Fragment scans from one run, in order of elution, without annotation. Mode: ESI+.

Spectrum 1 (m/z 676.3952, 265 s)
-----
86.0916 [20%]
102.0515 [28%]
110.0676 [5%]
116.0655 [6%]
120.0781 [13%]
130.0616 [8%]
136.0741 [15%]
159.0860 [9%]
161.0896 [18%]
166.0854 [6%]
171.0749 [48%]
189.0849 [21%]
199.1792 [10%]
215.1369 [15%]
227.1749 [8%]
231.0919 [5%]
243.1343 [16%]
245.1848 [14%]
300.1196 [100%]
301.1226 [24%]
318.1313 [96%]
319.1332 [10%]
344.1835 [8%]
403.2224 [10%]
413.2105 [8%]
414.2057 [7%]
431.2132 [28%]
432.2182 [7%]
-----

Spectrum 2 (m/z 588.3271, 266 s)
-----
84.0389 [7%]
86.0920 [66%]
101.0652 [10%]
102.0511 [7%]
116.0672 [6%]
120.0771 [69%]
121.0797 [16%]
136.0729 [10%]
159.0743 [5%]
168.0634 [7%]
185.0882 [9%]
197.1281 [8%]
199.1797 [26%]
201.1250 [10%]
203.1020 [42%]
227.1750 [15%]
231.0976 [100%]
232.1019 [17%]
233.1629 [32%]
234.1695 [12%]
243.1318 [7%]
244.0937 [12%]
245.1903 [7%]
343.1592 [9%]
344.1817 [32%]
345.1858 [5%]
443.2280 [7%]
573.3409 [10%]
-----

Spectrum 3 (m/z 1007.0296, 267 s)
-----
226.1181 [7%]
263.1381 [21%]
323.1682 [10%]
585.3066 [29%]
586.3085 [16%]
613.7997 [8%]
622.3175 [5%]
714.3839 [5%]
762.9144 [5%]
876.4742 [5%]
1007.0298 [100%]
-----

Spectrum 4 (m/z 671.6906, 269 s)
-----
70.0597 [54%]
84.0764 [11%]
86.0916 [12%]
115.0833 [8%]
120.0783 [19%]
129.0975 [12%]
159.0907 [8%]
169.0950 [12%]
196.1082 [8%]
198.1253 [9%]
212.1390 [22%]
215.1372 [8%]
226.1172 [19%]
245.0768 [8%]
263.1380 [100%]
264.1428 [15%]
295.1830 [11%]
323.1729 [20%]
434.2292 [7%]
448.2292 [7%]
496.7588 [15%]
559.7983 [8%]
573.7958 [42%]
574.2913 [19%]
574.7889 [9%]
664.8633 [16%]
665.3653 [22%]
665.8679 [10%]
-----

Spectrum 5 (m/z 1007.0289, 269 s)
-----
70.0587 [6%]
136.0721 [5%]
183.1442 [4%]
204.0809 [4%]
212.1390 [4%]
226.1187 [10%]
263.1388 [15%]
264.1449 [4%]
268.1326 [4%]
323.1697 [21%]
325.1620 [4%]
488.2503 [9%]
585.3039 [40%]
586.3049 [10%]
664.8676 [4%]
665.3643 [7%]
700.3783 [4%]
700.8759 [5%]
714.3829 [5%]
714.8818 [7%]
762.9109 [4%]
850.4330 [4%]
875.4720 [5%]
875.9680 [4%]
933.4804 [5%]
1007.0295 [100%]
-----

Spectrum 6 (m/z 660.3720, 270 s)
-----
70.0595 [15%]
84.0406 [7%]
86.0942 [12%]
101.0668 [100%]
120.0771 [23%]
143.1161 [40%]
155.0782 [7%]
159.0907 [7%]
167.0822 [11%]
171.1103 [19%]
172.1111 [6%]
173.1288 [7%]
187.1432 [6%]
188.1359 [6%]
201.1225 [9%]
215.1398 [64%]
216.1378 [9%]
219.1412 [6%]
231.1123 [8%]
248.1405 [10%]
276.1321 [9%]
280.1668 [7%]
299.1719 [66%]
300.1732 [10%]
362.2052 [9%]
363.2074 [6%]
415.2583 [20%]
446.2320 [8%]
-----

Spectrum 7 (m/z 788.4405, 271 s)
-----
86.0922 [12%]
102.0479 [5%]
120.0762 [4%]
136.0727 [5%]
145.0943 [15%]
173.0908 [36%]
201.0907 [6%]
215.1377 [15%]
216.1413 [5%]
243.1324 [22%]
244.1380 [4%]
261.1430 [7%]
274.1390 [7%]
302.1359 [100%]
303.1363 [11%]
356.2148 [16%]
359.1162 [5%]
370.2014 [7%]
374.2214 [6%]
387.2222 [10%]
397.2094 [7%]
415.2194 [43%]
416.2255 [7%]
427.2547 [7%]
500.3106 [8%]
528.3010 [14%]
657.3459 [6%]
-----

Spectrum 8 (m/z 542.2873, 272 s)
-----
70.0590 [7%]
86.0934 [20%]
102.0492 [4%]
104.0492 [6%]
120.0772 [9%]
130.0601 [7%]
132.0798 [10%]
136.0732 [5%]
159.0902 [100%]
160.0916 [13%]
166.0863 [7%]
170.0616 [5%]
181.0585 [6%]
201.1240 [8%]
209.0508 [7%]
229.1136 [5%]
229.1531 [5%]
263.1382 [13%]
274.1192 [6%]
301.1541 [17%]
325.1840 [4%]
385.1567 [7%]
395.1342 [6%]
-----

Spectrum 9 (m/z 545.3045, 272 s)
-----
86.0927 [19%]
130.0629 [8%]
132.0793 [11%]
132.0991 [5%]
136.0704 [5%]
141.0947 [5%]
159.0891 [100%]
160.0937 [17%]
187.0871 [9%]
199.0694 [8%]
301.1538 [13%]
302.1149 [5%]
367.1427 [5%]
385.1502 [6%]
395.1389 [5%]
-----

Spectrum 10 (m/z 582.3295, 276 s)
-----
70.0590 [6%]
84.0761 [31%]
86.0911 [39%]
102.0526 [6%]
120.0763 [16%]
129.0985 [63%]
130.0621 [7%]
132.0775 [17%]
142.0628 [7%]
147.1102 [15%]
159.0894 [100%]
160.0930 [15%]
170.0583 [12%]
186.1223 [17%]
187.0976 [7%]
200.1366 [13%]
219.1482 [16%]
221.0886 [10%]
238.1212 [7%]
240.1343 [14%]
244.1635 [30%]
245.0785 [8%]
247.1449 [10%]
283.1379 [10%]
331.2002 [11%]
411.2012 [7%]
412.2059 [7%]
511.2205 [9%]
-----

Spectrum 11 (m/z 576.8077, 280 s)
-----
72.0769 [7%]
84.0772 [5%]
86.0917 [9%]
110.0690 [5%]
120.0775 [100%]
121.0790 [8%]
129.0992 [11%]
159.0893 [18%]
201.1235 [5%]
219.1483 [31%]
220.1530 [8%]
230.0757 [21%]
244.1650 [5%]
247.1459 [9%]
271.1777 [6%]
277.1159 [9%]
288.2019 [9%]
298.1439 [5%]
329.1484 [6%]
343.1609 [9%]
344.1660 [4%]
451.2256 [8%]
476.2131 [4%]
564.3121 [15%]
565.3224 [7%]
-----

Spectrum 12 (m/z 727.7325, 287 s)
-----
70.0610 [6%]
86.0927 [29%]
101.0675 [8%]
102.0529 [6%]
120.0775 [27%]
136.0723 [15%]
142.1201 [7%]
173.0521 [7%]
187.1432 [100%]
188.1432 [12%]
215.1386 [22%]
230.0797 [18%]
231.0783 [5%]
233.1626 [7%]
261.1238 [9%]
265.1175 [8%]
292.1689 [5%]
293.1112 [5%]
349.1496 [14%]
371.2472 [7%]
377.1457 [20%]
389.2173 [10%]
406.2008 [5%]
426.2069 [6%]
436.7674 [5%]
484.3327 [5%]
491.2343 [5%]
502.3052 [6%]
-----

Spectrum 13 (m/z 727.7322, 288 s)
-----
86.0918 [33%]
101.0661 [7%]
120.0775 [32%]
129.0983 [6%]
136.0732 [17%]
142.1202 [8%]
143.1139 [6%]
173.0541 [5%]
187.1427 [100%]
188.1460 [11%]
215.1391 [18%]
229.1542 [6%]
230.0763 [14%]
233.1271 [8%]
249.1615 [6%]
261.1223 [5%]
262.1213 [6%]
265.1169 [5%]
293.1136 [9%]
316.1510 [6%]
349.1526 [17%]
371.2422 [5%]
377.1478 [15%]
389.2184 [7%]
436.7748 [6%]
484.3231 [4%]
523.3269 [4%]
612.4179 [5%]
-----

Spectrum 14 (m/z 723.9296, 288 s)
-----
86.0920 [36%]
101.0679 [8%]
120.0774 [26%]
136.0739 [17%]
143.1133 [9%]
173.0553 [9%]
187.1429 [100%]
188.1450 [8%]
212.1009 [7%]
215.1378 [17%]
229.1568 [11%]
230.0779 [19%]
262.1182 [7%]
293.1111 [6%]
316.1207 [6%]
316.1528 [15%]
349.1551 [10%]
377.1458 [19%]
389.2217 [7%]
425.7738 [7%]
426.2808 [6%]
429.2344 [6%]
432.2207 [6%]
462.2421 [6%]
490.2336 [9%]
523.3238 [14%]
612.4206 [8%]
622.3910 [8%]
-----

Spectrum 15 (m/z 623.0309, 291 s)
-----
86.0923 [19%]
102.0533 [23%]
110.0670 [25%]
120.0771 [18%]
129.0984 [17%]
235.0933 [14%]
331.9657 [17%]
393.9756 [25%]
413.9774 [28%]
455.9847 [18%]
475.9913 [40%]
477.9867 [61%]
540.0094 [100%]
558.0138 [40%]
623.0334 [94%]
-----

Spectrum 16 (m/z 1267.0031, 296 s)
-----
240.1733 [5%]
264.1728 [7%]
341.1823 [7%]
420.2353 [8%]
430.2419 [12%]
438.2349 [44%]
439.2436 [11%]
458.2444 [18%]
517.2746 [10%]
518.2613 [6%]
535.2893 [46%]
536.2852 [11%]
537.2828 [6%]
555.2941 [10%]
614.3278 [23%]
614.3833 [6%]
615.3254 [16%]
632.3441 [24%]
633.3503 [10%]
704.3789 [5%]
729.3902 [100%]
730.3936 [41%]
731.3829 [6%]
731.4263 [6%]
749.3870 [7%]
876.4575 [8%]
877.4759 [9%]
890.9863 [7%]
-----

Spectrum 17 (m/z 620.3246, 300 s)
-----
84.0753 [17%]
86.0897 [17%]
120.0779 [43%]
162.0862 [19%]
207.1122 [100%]
208.1211 [19%]
230.0728 [19%]
235.1053 [37%]
309.9504 [20%]
329.1653 [20%]
331.9512 [24%]
349.1625 [15%]
411.9800 [17%]
455.9869 [31%]
475.9980 [29%]
477.9911 [51%]
520.0062 [16%]
540.0067 [83%]
558.0177 [39%]
-----

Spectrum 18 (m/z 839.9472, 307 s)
-----
74.0563 [6%]
86.0924 [14%]
120.0777 [79%]
165.1009 [39%]
166.0868 [7%]
216.0961 [7%]
233.1640 [9%]
242.1149 [5%]
242.1515 [5%]
248.1408 [6%]
259.1079 [15%]
261.1615 [7%]
276.1346 [100%]
277.1375 [9%]
279.1691 [8%]
344.1973 [6%]
364.1551 [6%]
370.1721 [13%]
372.1961 [5%]
389.2196 [31%]
390.2272 [5%]
498.2689 [10%]
516.2344 [6%]
595.2759 [7%]
635.3704 [7%]
647.3238 [6%]
726.3787 [9%]
757.3450 [7%]
-----

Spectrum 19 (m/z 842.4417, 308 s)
-----
86.0910 [10%]
120.0772 [93%]
121.0819 [10%]
165.1003 [46%]
214.1537 [6%]
229.1221 [8%]
240.1336 [8%]
242.0846 [8%]
248.1389 [16%]
259.1076 [21%]
259.1405 [9%]
260.1129 [6%]
276.1339 [100%]
277.1371 [19%]
344.1992 [9%]
370.1754 [12%]
372.1891 [14%]
389.2186 [31%]
429.2151 [8%]
498.2665 [9%]
499.2730 [6%]
536.2901 [6%]
595.2924 [5%]
613.2946 [15%]
635.3751 [6%]
726.3818 [12%]
757.3553 [6%]
839.4680 [9%]
-----

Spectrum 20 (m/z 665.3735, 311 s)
-----
70.0600 [25%]
86.0921 [48%]
87.0517 [6%]
87.0964 [6%]
120.0779 [10%]
129.0997 [15%]
136.0743 [35%]
141.1038 [7%]
147.1119 [19%]
169.0936 [23%]
170.0959 [6%]
173.1264 [100%]
174.1288 [7%]
201.1178 [11%]
260.1983 [18%]
261.1233 [13%]
261.2019 [6%]
270.1368 [6%]
282.1851 [7%]
331.2357 [9%]
332.1568 [11%]
341.2220 [5%]
368.1980 [9%]
392.1489 [7%]
428.2885 [27%]
429.2939 [7%]
472.2538 [6%]
591.3464 [8%]
-----

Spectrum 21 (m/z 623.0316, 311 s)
-----
86.0894 [16%]
181.0961 [18%]
209.0787 [15%]
263.1205 [14%]
321.1299 [13%]
331.9549 [15%]
393.9687 [29%]
415.9698 [20%]
455.9914 [22%]
475.9932 [28%]
477.9889 [38%]
494.0027 [13%]
540.0037 [100%]
558.0208 [28%]
623.0322 [86%]
-----

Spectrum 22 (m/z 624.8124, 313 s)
-----
86.0935 [4%]
110.0669 [4%]
187.1404 [6%]
247.1117 [7%]
393.9718 [6%]
475.9994 [5%]
477.9857 [7%]
540.0058 [19%]
541.0066 [4%]
558.0162 [5%]
622.0300 [100%]
623.0264 [15%]
-----

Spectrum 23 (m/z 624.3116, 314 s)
-----
475.9817 [4%]
477.9885 [7%]
540.0084 [15%]
558.0162 [6%]
622.0306 [100%]
-----

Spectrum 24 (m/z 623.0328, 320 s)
-----
86.0914 [21%]
393.9735 [18%]
413.9724 [29%]
415.9780 [23%]
455.9918 [37%]
457.9906 [14%]
475.9968 [14%]
477.9879 [41%]
540.0065 [100%]
558.0110 [25%]
623.0326 [76%]
-----

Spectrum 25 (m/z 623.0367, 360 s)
-----
267.1194 [16%]
331.9517 [13%]
354.9352 [15%]
393.9703 [43%]
455.9891 [16%]
457.9924 [13%]
540.0049 [85%]
558.0135 [33%]
623.0330 [100%]
-----

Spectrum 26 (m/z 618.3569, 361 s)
-----
72.0735 [23%]
86.0925 [97%]
120.0761 [43%]
123.0863 [17%]
132.0979 [22%]
137.0583 [14%]
185.1651 [15%]
196.0671 [19%]
231.1673 [29%]
234.1218 [33%]
242.1794 [17%]
258.1090 [23%]
259.1088 [15%]
262.1176 [31%]
276.1327 [33%]
277.1266 [15%]
313.1595 [17%]
356.1194 [16%]
357.1317 [16%]
387.1676 [20%]
388.1486 [19%]
390.1719 [29%]
405.1783 [38%]
413.9770 [15%]
477.9830 [42%]
519.2212 [34%]
540.0032 [100%]
558.0174 [38%]
-----

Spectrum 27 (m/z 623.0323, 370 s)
-----
123.0384 [14%]
251.1264 [16%]
253.1050 [15%]
331.9568 [14%]
349.9621 [14%]
365.1268 [15%]
393.9718 [18%]
415.9736 [23%]
455.9948 [19%]
476.0003 [22%]
477.9929 [44%]
540.0062 [100%]
558.0163 [44%]
623.0324 [60%]
-----

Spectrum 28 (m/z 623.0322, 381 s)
-----
123.0370 [14%]
197.0788 [16%]
333.2068 [13%]
415.9714 [20%]
455.9889 [20%]
457.9885 [16%]
475.9932 [18%]
477.9850 [34%]
540.0045 [100%]
541.0150 [13%]
558.0184 [28%]
623.0296 [93%]
-----

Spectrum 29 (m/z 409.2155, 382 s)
-----
164.1063 [12%]
172.0374 [100%]
173.0393 [13%]
190.0494 [51%]
191.0503 [5%]
209.0774 [6%]
281.0924 [5%]
335.1372 [13%]
336.1447 [8%]
353.1506 [18%]
354.1540 [5%]
-----

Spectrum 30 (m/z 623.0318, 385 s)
-----
123.0385 [19%]
137.0541 [23%]
307.1490 [17%]
323.1469 [17%]
393.9744 [27%]
407.2000 [18%]
415.9827 [20%]
455.9862 [24%]
457.9855 [17%]
475.9942 [33%]
477.9920 [35%]
540.0078 [100%]
541.0089 [21%]
558.0184 [47%]
623.0355 [97%]
-----

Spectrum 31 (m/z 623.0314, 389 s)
-----
123.0832 [20%]
137.0549 [29%]
269.9403 [27%]
281.1383 [21%]
289.9398 [20%]
329.9703 [34%]
331.9517 [22%]
335.1756 [20%]
335.2218 [20%]
351.9615 [36%]
413.9764 [24%]
415.9634 [22%]
455.9825 [22%]
457.9870 [29%]
475.9939 [28%]
477.9866 [59%]
540.0053 [100%]
558.0166 [27%]
623.0344 [97%]
-----

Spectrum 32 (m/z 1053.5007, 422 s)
-----
86.0912 [22%]
102.0498 [9%]
243.1314 [15%]
255.0965 [59%]
273.1093 [61%]
274.1118 [9%]
326.1724 [16%]
358.1983 [29%]
386.1924 [100%]
387.2014 [12%]
512.2464 [23%]
515.2365 [51%]
516.2416 [11%]
598.2719 [40%]
599.2782 [14%]
616.2782 [28%]
617.2826 [11%]
659.3124 [29%]
660.3153 [16%]
669.3077 [59%]
670.3091 [23%]
687.3196 [26%]
758.3796 [14%]
759.3832 [10%]
873.4111 [16%]
875.3795 [19%]
986.4813 [12%]
987.4944 [14%]
-----

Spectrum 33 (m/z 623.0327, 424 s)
-----
113.0560 [22%]
209.0781 [50%]
267.1182 [23%]
309.1252 [25%]
311.1487 [21%]
381.1884 [21%]
415.9731 [41%]
475.9955 [52%]
477.9935 [86%]
540.0082 [100%]
540.9943 [25%]
558.0208 [59%]
623.0366 [90%]
-----

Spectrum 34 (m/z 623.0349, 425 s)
-----
265.1052 [20%]
322.2415 [17%]
331.9552 [16%]
335.2272 [14%]
393.9755 [24%]
455.9874 [26%]
475.9912 [17%]
477.9879 [46%]
540.0087 [100%]
558.0162 [37%]
623.0317 [82%]
-----

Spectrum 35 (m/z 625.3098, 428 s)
-----
123.0778 [4%]
195.0922 [5%]
209.0769 [4%]
255.1195 [5%]
290.9256 [5%]
331.9520 [6%]
351.9604 [7%]
365.1585 [5%]
393.9710 [7%]
415.9668 [6%]
475.9963 [6%]
477.9914 [11%]
540.0034 [17%]
558.0176 [10%]
622.0303 [100%]
623.0296 [31%]
-----

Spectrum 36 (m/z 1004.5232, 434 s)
-----
84.0394 [16%]
86.0935 [12%]
101.0661 [42%]
120.0777 [21%]
129.1000 [12%]
136.0722 [100%]
137.0764 [13%]
155.0789 [12%]
187.1420 [87%]
215.1371 [48%]
230.1514 [11%]
247.1431 [11%]
265.1184 [13%]
267.1173 [29%]
283.1301 [43%]
284.1247 [42%]
285.1275 [9%]
343.1953 [30%]
367.1586 [12%]
396.1619 [11%]
414.1715 [10%]
419.1905 [20%]
447.1913 [50%]
532.2777 [10%]
558.2205 [10%]
560.2799 [16%]
661.3160 [9%]
789.4135 [11%]
-----

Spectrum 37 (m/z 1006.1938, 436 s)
-----
84.0397 [16%]
101.0670 [66%]
120.0764 [16%]
136.0738 [77%]
187.1423 [100%]
188.1446 [13%]
215.1391 [44%]
216.1396 [14%]
231.1139 [10%]
232.1612 [9%]
265.1210 [9%]
267.1158 [24%]
283.1294 [52%]
284.1249 [37%]
295.1096 [11%]
343.1952 [47%]
396.1698 [9%]
414.1721 [12%]
415.1700 [9%]
419.1938 [13%]
447.1862 [18%]
532.2720 [9%]
558.2173 [11%]
560.2746 [17%]
643.3022 [9%]
661.3232 [9%]
789.3815 [8%]
857.4008 [9%]
-----

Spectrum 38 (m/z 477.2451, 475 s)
-----
83.0798 [5%]
109.0970 [6%]
135.1140 [6%]
149.1301 [5%]
308.2946 [22%]
339.2904 [100%]
340.2932 [16%]
-----

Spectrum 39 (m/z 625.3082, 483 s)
-----
121.0599 [5%]
123.0380 [7%]
137.0564 [8%]
183.0607 [5%]
193.0785 [7%]
195.1046 [6%]
209.0814 [6%]
279.1245 [7%]
323.1420 [5%]
331.9520 [6%]
337.1681 [6%]
475.9968 [11%]
540.0038 [14%]
558.0115 [5%]
622.0298 [100%]
623.0363 [27%]
-----

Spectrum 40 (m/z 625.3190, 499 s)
-----
123.0387 [14%]
137.0535 [5%]
181.0806 [4%]
209.0836 [4%]
219.1315 [6%]
237.1059 [7%]
263.1671 [4%]
295.1145 [4%]
323.1466 [7%]
393.9733 [7%]
475.9847 [8%]
477.9911 [7%]
540.0055 [8%]
541.0079 [5%]
558.0143 [6%]
622.0302 [100%]
623.0297 [25%]
-----

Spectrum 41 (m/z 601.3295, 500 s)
-----
98.9801 [8%]
111.1104 [4%]
155.0063 [11%]
173.0170 [5%]
341.3067 [100%]
342.3098 [26%]
-----

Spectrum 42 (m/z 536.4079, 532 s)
-----
83.0825 [5%]
86.0921 [24%]
104.1027 [100%]
105.1098 [6%]
111.0380 [6%]
123.0384 [10%]
124.9969 [18%]
137.0522 [7%]
163.0712 [5%]
184.0707 [53%]
195.0064 [8%]
237.1091 [6%]
240.1028 [7%]
251.1274 [5%]
277.1725 [5%]
325.1599 [5%]
341.3107 [10%]
534.3972 [10%]
536.4136 [37%]
-----

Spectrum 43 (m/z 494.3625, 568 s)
-----
123.0372 [8%]
137.0548 [4%]
155.0063 [7%]
322.3479 [100%]
323.3517 [41%]
340.3576 [32%]
341.3624 [9%]
420.3172 [6%]
494.3587 [6%]
-----

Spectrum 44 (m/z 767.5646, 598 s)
-----
184.0720 [100%]
185.0733 [5%]
395.2780 [98%]
396.2802 [19%]
-----

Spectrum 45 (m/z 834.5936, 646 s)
-----
123.0390 [6%]
124.9978 [5%]
146.9772 [5%]
181.0799 [4%]
184.0719 [82%]
224.2366 [6%]
236.2381 [100%]
237.2405 [14%]
238.2489 [5%]
252.2698 [8%]
254.2475 [17%]
255.1202 [6%]
256.2637 [6%]
264.2686 [99%]
265.2721 [25%]
282.2797 [13%]
283.2806 [5%]
295.1522 [7%]
462.4641 [7%]
474.4644 [15%]
475.4713 [5%]
476.4843 [7%]
477.4934 [4%]
492.4785 [44%]
493.4796 [16%]
-----

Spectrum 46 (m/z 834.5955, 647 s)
-----
121.0592 [5%]
123.0406 [10%]
137.0554 [8%]
181.0851 [7%]
184.0712 [100%]
185.0727 [6%]
209.0766 [7%]
223.0949 [6%]
224.2401 [9%]
236.2375 [84%]
237.1173 [6%]
237.2391 [15%]
252.2704 [7%]
254.2486 [18%]
256.2647 [7%]
264.2691 [63%]
265.2701 [12%]
279.1193 [5%]
282.2809 [8%]
339.1436 [5%]
381.1855 [6%]
384.2074 [6%]
474.4662 [20%]
492.4801 [40%]
493.4874 [18%]
494.4890 [5%]
647.5053 [8%]
777.5267 [6%]
-----

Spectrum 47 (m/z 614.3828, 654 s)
-----
123.0404 [8%]
126.0528 [10%]
137.0545 [5%]
138.0525 [56%]
139.0564 [5%]
144.0638 [8%]
168.0635 [20%]
181.0831 [5%]
186.0751 [9%]
204.0863 [9%]
237.1097 [4%]
252.2696 [9%]
264.2684 [100%]
265.2707 [17%]
282.2793 [18%]
295.1528 [4%]
520.5076 [7%]
521.5098 [4%]
-----

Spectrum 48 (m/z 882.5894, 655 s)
-----
184.0719 [100%]
185.0744 [5%]
283.0173 [5%]
341.3104 [5%]
882.5905 [47%]
-----

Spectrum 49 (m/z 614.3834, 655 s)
-----
123.0381 [5%]
126.0528 [10%]
138.0520 [68%]
139.0576 [5%]
144.0629 [9%]
168.0639 [14%]
181.0805 [5%]
186.0728 [8%]
204.0869 [6%]
252.2687 [7%]
264.2686 [100%]
265.2713 [22%]
282.2799 [11%]
520.5084 [7%]
-----

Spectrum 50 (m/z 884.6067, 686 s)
-----
123.0392 [2%]
123.1099 [1%]
137.0518 [1%]
181.0830 [2%]
184.0736 [7%]
185.0742 [1%]
195.0973 [2%]
197.0760 [2%]
237.1044 [1%]
251.0905 [1%]
255.1158 [1%]
265.1073 [1%]
267.1141 [1%]
269.1417 [1%]
283.0246 [1%]
309.1804 [1%]
311.1472 [1%]
321.1541 [1%]
329.1644 [1%]
341.3063 [1%]
379.1808 [1%]
393.1870 [1%]
453.2275 [1%]
467.2710 [1%]
627.5351 [2%]
722.5638 [1%]
882.7397 [1%]
884.6059 [100%]
-----

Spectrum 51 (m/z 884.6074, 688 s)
-----
123.0379 [4%]
137.0543 [2%]
179.0640 [1%]
181.0809 [1%]
184.0729 [9%]
197.0774 [1%]
209.0799 [1%]
211.0898 [1%]
223.0924 [1%]
225.1133 [1%]
235.1259 [1%]
255.1193 [1%]
261.1878 [1%]
283.0168 [1%]
294.1686 [1%]
309.1667 [1%]
365.1035 [1%]
369.1844 [1%]
379.1864 [1%]
385.1761 [1%]
387.1992 [1%]
405.2443 [1%]
407.2119 [1%]
455.2217 [1%]
627.5422 [1%]
722.5605 [1%]
723.5522 [1%]
884.6074 [100%]
-----

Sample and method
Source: Homo sapiens
Mass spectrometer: maXis
Sample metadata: method: Bruker maXis Impact II, C18 reversed-phase LC-MS/MS; extract: ethyl acetate and methanol; clinical group: cystic fibrosis; material: sputum
Title: Longitudinal CF Sputum Samples
MassIVE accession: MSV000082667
